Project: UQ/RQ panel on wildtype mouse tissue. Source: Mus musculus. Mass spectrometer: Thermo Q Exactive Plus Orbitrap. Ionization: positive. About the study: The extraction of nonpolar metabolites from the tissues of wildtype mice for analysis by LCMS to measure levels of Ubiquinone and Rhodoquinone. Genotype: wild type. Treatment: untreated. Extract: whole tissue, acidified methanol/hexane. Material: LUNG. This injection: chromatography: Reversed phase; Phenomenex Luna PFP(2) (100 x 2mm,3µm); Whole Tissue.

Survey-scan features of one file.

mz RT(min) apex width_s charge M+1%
949.660 8.60 4.8e4 2 1 67
677.472 8.60 3.8e4 24 - -
901.685 8.60 2.8e4 2 - -
751.500 8.60 2.6e4 5 - -
796.535 8.60 2.6e4 10 - -
963.726 8.60 2.5e4 2 1 64
753.488 8.60 2.4e4 3 - -
821.595 8.60 2.4e4 3 - -
786.597 8.60 2.3e4 7 - -
750.517 8.60 2.1e4 7 - -
979.702 8.60 2.0e4 7 - -
825.580 8.60 2.0e4 2 - -
661.485 8.61 2.0e4 5 - -
755.563 8.61 2.1e4 2 - -
688.521 8.63 2.5e4 8 - -
955.719 8.63 2.4e4 6 - -
681.500 8.64 2.3e4 3 - -
658.508 8.64 2.5e4 7 - -
721.494 8.64 2.1e4 1 - -
644.493 8.65 2.4e4 2 - -
952.698 8.65 2.4e4 1 - -
827.604 8.65 3.3e4 2 - -
766.520 8.65 2.7e4 3 - -
902.691 8.65 2.6e4 1 - -
633.441 8.65 2.6e4 2 - -
671.467 8.65 2.5e4 7 - -
888.760 8.65 2.2e4 2 - -
831.633 8.65 2.2e4 3 - -
705.507 8.65 2.2e4 3 - -
838.606 8.65 2.1e4 2 - -
783.601 8.65 2.1e4 3 - -
853.590 8.65 2.0e4 5 - -
737.553 8.66 2.3e4 3 - -
877.574 8.66 2.3e4 2 - -
949.672 8.66 4.6e4 2 - -
926.705 8.66 3.8e4 3 - -
950.657 8.66 3.2e4 4 - -
872.734 8.66 3.1e4 3 - -
923.632 8.66 2.9e4 3 - -
833.563 8.66 2.5e4 3 - -
833.416 8.66 2.3e4 2 - -
629.618 8.66 2.2e4 2 - -
648.461 8.66 2.1e4 2 - -
797.531 8.66 2.1e4 3 - -
691.497 8.66 2.0e4 6 - -
901.689 8.66 3.2e4 3 - -
942.717 8.66 2.9e4 2 - -
819.466 8.66 2.1e4 24 - -
925.722 8.66 5.0e4 5 - -
906.658 8.66 3.9e4 12 - -
793.548 8.66 3.3e4 14 - -
753.495 8.66 3.2e4 4 - -
644.502 8.66 2.4e4 1 - -
968.640 8.66 2.3e4 2 - -
787.439 8.66 2.3e4 4 - -
809.556 8.66 2.2e4 5 - -
823.576 8.66 2.1e4 2 - -
733.555 8.66 2.1e4 4 - -
930.717 8.66 2.1e4 2 - -
705.495 8.66 2.0e4 3 1 63
745.518 8.66 2.0e4 2 - -
872.746 8.67 2.8e4 7 - -
648.472 8.67 2.1e4 1 - -
732.548 8.68 3.8e4 4 - -
924.779 8.68 5.0e4 1 - -
683.379 8.68 3.7e4 34 - -
629.606 8.68 2.8e4 1 - -
673.477 8.68 2.7e4 2 - -
675.491 8.68 2.5e4 3 - -
903.618 8.68 2.4e4 4 - -
961.718 8.68 2.3e4 13 - -
750.521 8.68 2.0e4 1 - -
865.685 8.68 5.3e4 18 - -
949.666 8.68 4.3e4 7 - -
861.635 8.68 3.8e4 14 - -
731.538 8.68 3.7e4 4 - -
813.619 8.68 3.6e4 12 - -
721.491 8.68 2.6e4 29 - -
965.710 8.68 2.3e4 2 - -
995.678 8.68 2.2e4 1 - -
954.732 8.68 2.2e4 7 - -
743.433 8.69 3.8e4 3 - -
916.692 8.69 2.7e4 9 - -
751.499 8.69 2.0e4 2 - -
771.606 8.70 2.0e4 2 - -
621.421 8.70 5.1e4 4 1 33
941.733 8.70 5.1e4 5 1 52
926.701 8.70 4.5e4 5 - -
929.703 8.70 4.2e4 9 1 64
639.335 8.70 4.2e4 3 - -
924.750 8.70 4.1e4 5 - -
923.635 8.70 3.7e4 3 - -
679.453 8.70 3.7e4 4 - -
900.686 8.70 3.1e4 5 - -
707.474 8.70 3.0e4 12 - -
955.735 8.70 2.9e4 7 - -
829.623 8.70 2.9e4 9 - -
969.725 8.70 2.8e4 6 - -
859.673 8.70 2.8e4 9 - -
755.552 8.70 2.7e4 5 - -
